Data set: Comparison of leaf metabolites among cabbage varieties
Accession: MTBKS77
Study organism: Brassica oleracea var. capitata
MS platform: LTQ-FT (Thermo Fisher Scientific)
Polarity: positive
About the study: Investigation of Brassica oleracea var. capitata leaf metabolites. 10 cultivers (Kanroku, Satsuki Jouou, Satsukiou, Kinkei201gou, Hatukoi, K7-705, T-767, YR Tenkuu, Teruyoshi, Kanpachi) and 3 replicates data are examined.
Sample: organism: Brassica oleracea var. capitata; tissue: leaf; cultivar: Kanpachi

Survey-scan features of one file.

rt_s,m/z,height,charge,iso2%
2988,748.472,1.1e4,-,-
2988,1355.681,1.0e4,-,-
2988,1060.680,8.0e3,-,-
2988,1120.658,7.3e3,-,-
2990,864.584,4.6e4,1,-
2990,765.519,3.2e4,1,-
2990,778.547,2.2e4,1,-
2990,586.466,2.0e4,-,-
2990,747.523,1.8e4,-,-
2990,769.449,1.5e4,-,-
2990,1125.535,1.5e4,1,-
2990,1121.734,1.5e4,-,-
2990,1125.760,1.2e4,-,-
2990,1118.794,6.5e3,-,-
2992,729.494,1.9e4,-,-
2992,1041.779,1.8e4,-,-
2992,769.471,1.5e4,-,-
2992,378.018,1.5e4,-,-
2994,626.478,4.3e4,1,-
2994,1122.536,2.7e4,-,-
2994,817.558,2.6e4,1,-
2994,585.472,2.3e4,1,-
2994,379.045,1.3e4,-,-
2994,653.381,1.1e4,-,-
2994,771.493,1.0e4,-,-
2994,585.413,7.5e3,-,-
2995,585.429,4.5e4,-,-
2995,1132.740,2.8e4,-,-
2995,747.467,2.1e4,-,-
2995,748.527,8.9e3,-,-
2995,611.168,8.2e3,-,-
2997,585.441,2.6e4,-,-
2997,1042.782,1.5e4,-,-
2997,766.500,1.2e4,-,-
2999,770.490,4.2e4,-,-
3001,382.029,3.1e4,-,-
3001,1218.777,2.8e4,1,-
3001,1185.172,1.8e4,-,-
3001,223.535,1.1e4,-,-
3001,249.206,9.5e3,-,-
